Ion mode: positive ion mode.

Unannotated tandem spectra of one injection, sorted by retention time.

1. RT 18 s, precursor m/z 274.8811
62.982:13 80.948:100 82.945:7 90.977:8 96.922:43 98.919:47 100.917:2 103.013:5 124.938:7 135.003:10 142.948:27 143.032:45 147.003:8 149.019:35 150.014:3 154.048:47 155.051:4 156.949:4 160.035:8 162.014:5 162.050:61 163.054:5 170.943:19 214.006:5 214.990:2 256.980:6

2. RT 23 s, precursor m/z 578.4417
73.906:5 104.107:9 149.019:9 164.920:22 169.192:5 176.066:100 183.098:6 191.042:10 216.968:6 539.265:5 546.541:6

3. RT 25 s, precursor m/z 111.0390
55.055:4 56.965:54 61.040:3 68.008:3 70.013:4 70.942:3 72.937:4 74.975:2 77.013:18 77.999:3 79.018:63 82.065:5 83.049:5 83.061:5 86.018:9 87.004:100 88.004:26 88.023:48 89.002:3 90.948:3 95.060:2 96.009:11 97.010:17 97.028:4 98.007:2

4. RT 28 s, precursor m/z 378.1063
56.965:6 58.068:4 72.085:6 86.979:6 120.081:51 135.003:8 136.048:100 157.829:5 166.086:55 166.874:5 186.080:40 191.040:31 204.091:62 210.050:46 213.052:25 228.091:24 230.069:12 246.100:30 248.080:33 272.080:40

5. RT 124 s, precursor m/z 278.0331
80.948:9 83.049:5 96.984:8 102.949:5 108.058:5 110.869:5 119.049:9 128.973:20 158.926:7 188.037:7 204.044:23 206.049:81 212.066:12 213.923:32 224.060:13 232.029:7 250.039:59 268.049:100

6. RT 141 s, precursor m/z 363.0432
84.960:5 180.044:6 198.055:5 208.039:27 226.050:15 271.086:3 278.012:3 317.037:9 335.048:32 336.051:4 344.054:4 353.059:100 354.062:9 363.044:53

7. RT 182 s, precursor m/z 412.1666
191.049:18 192.057:39 240.136:6 309.102:10 325.098:100 326.101:7 338.128:14 352.145:2 353.154:3 412.166:10

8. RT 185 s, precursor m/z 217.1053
69.070:4 80.948:7 111.043:4 121.994:4 130.032:4 157.026:16 176.972:7 177.009:5 194.944:10 217.105:100

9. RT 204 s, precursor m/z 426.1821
171.102:7 191.049:9 192.057:42 232.928:16 250.939:9 253.843:4 316.712:5 323.119:5 339.114:100 340.118:8 352.146:18 426.184:7

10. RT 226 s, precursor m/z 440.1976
177.055:15 191.048:11 192.057:38 265.155:4 268.167:4 337.134:11 353.129:100 354.131:10 366.161:17 380.175:4 381.184:5 440.197:16

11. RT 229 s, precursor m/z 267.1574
58.998:6 72.052:6 149.095:10 151.112:10 179.071:8 220.181:27 220.908:7 248.176:100 249.114:7 249.179:33 267.157:38

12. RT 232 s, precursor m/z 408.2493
80.948:11 194.895:5 220.108:5 271.727:5 309.241:5 318.978:5 362.244:21 408.250:100

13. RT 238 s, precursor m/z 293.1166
168.102:7 203.095:14 221.106:7 229.075:41 247.085:100 248.088:6 252.091:2 265.095:7

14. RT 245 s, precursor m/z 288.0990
56.965:3 90.977:100 131.085:3 159.081:16 219.033:13 220.935:21 237.044:4 237.908:3 255.920:2 266.078:3

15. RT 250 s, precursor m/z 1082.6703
66.051:5 126.022:11 227.142:8 284.750:6 319.240:10 337.252:43 462.268:100 463.268:10 480.278:30 498.288:11 516.295:9 1014.467:7

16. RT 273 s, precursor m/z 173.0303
72.081:3 86.097:4 99.003:12 107.951:3 122.019:62 125.962:3 130.039:7 130.967:5 132.004:19 148.977:12 149.940:4 150.014:100

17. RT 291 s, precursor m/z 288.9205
69.034:2 81.070:3 90.977:100 95.085:2 113.060:40 114.063:23 115.064:2 151.148:3 220.935:27 237.908:3

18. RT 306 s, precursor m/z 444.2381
58.066:100 59.061:35 105.070:13 121.065:3

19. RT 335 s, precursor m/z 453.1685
64.000:3 104.107:18 140.068:19 208.187:3 279.199:3 280.264:5 281.265:5 282.904:3 365.743:3 453.166:100

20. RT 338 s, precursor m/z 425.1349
52.993:3 66.099:4 86.097:4 90.977:100 104.107:5 124.938:33 142.948:45 192.910:6 220.934:64 285.243:6 288.922:26 357.146:4 382.234:6 425.138:20

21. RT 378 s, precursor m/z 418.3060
90.055:25 114.066:3 132.077:100 418.306:21

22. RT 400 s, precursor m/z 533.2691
62.982:2 86.096:3 104.107:18 104.992:100 116.992:10 135.003:8 146.982:4 195.003:2 325.211:5 339.226:4 367.222:20 368.226:3 397.232:2 465.282:19 466.286:3 473.265:5 474.270:4

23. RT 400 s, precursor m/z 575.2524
56.965:4 84.960:9 148.048:5 157.908:2 178.166:2 220.943:2 248.725:2 283.953:2 325.183:3 367.194:60 368.197:4 381.210:67 382.214:9 393.210:19 409.205:100 410.208:18 439.218:3

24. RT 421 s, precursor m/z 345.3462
57.070:2 283.263:2 284.266:30 285.269:100 286.272:16 345.346:8

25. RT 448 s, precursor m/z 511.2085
72.045:1 104.107:2 105.070:1 142.026:1 184.074:1 391.152:2 511.209:100

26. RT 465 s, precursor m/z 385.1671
116.985:12 131.000:26 140.985:41 143.000:32 155.000:30 157.016:18 167.000:32 169.016:27 170.995:25 174.990:44 177.021:21 179.000:12 181.016:21 183.031:20 185.011:23 186.990:29 189.006:100 191.000:19 191.036:13 193.016:11 195.031:12 197.011:7 201.005:7 203.021:7 205.015:22 207.031:7 209.011:23 211.027:35 213.005:13 215.020:24 217.016:12 223.026:17 231.032:7 235.026:14 237.042:15 385.170:15

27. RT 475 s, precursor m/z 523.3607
86.096:2 104.107:9 184.073:12 523.361:100

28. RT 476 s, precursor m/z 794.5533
60.081:2 81.070:2 86.097:19 95.086:2 125.000:5 146.982:20 184.073:100 185.077:4 611.501:4

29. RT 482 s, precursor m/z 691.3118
86.096:8 91.931:3 99.912:2 125.000:4 125.121:3 181.026:3 184.073:100 185.077:16 204.241:2 232.130:2 245.903:2 295.894:2 385.298:3 450.330:2 691.314:74

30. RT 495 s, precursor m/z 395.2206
51.032:5 54.058:6 116.972:18 116.984:17 122.114:7 124.990:8 131.000:10 145.016:10 158.995:35 170.995:11 173.011:40 174.990:64 177.006:39 187.027:14 189.006:69 195.069:8 199.026:12 203.021:13 209.085:8 216.210:9 227.058:8 239.752:7 258.105:7 313.167:34 331.177:100 349.188:52 367.200:17

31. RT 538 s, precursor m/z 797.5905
60.081:2 86.097:18 125.000:6 146.982:10 184.073:100 185.077:5
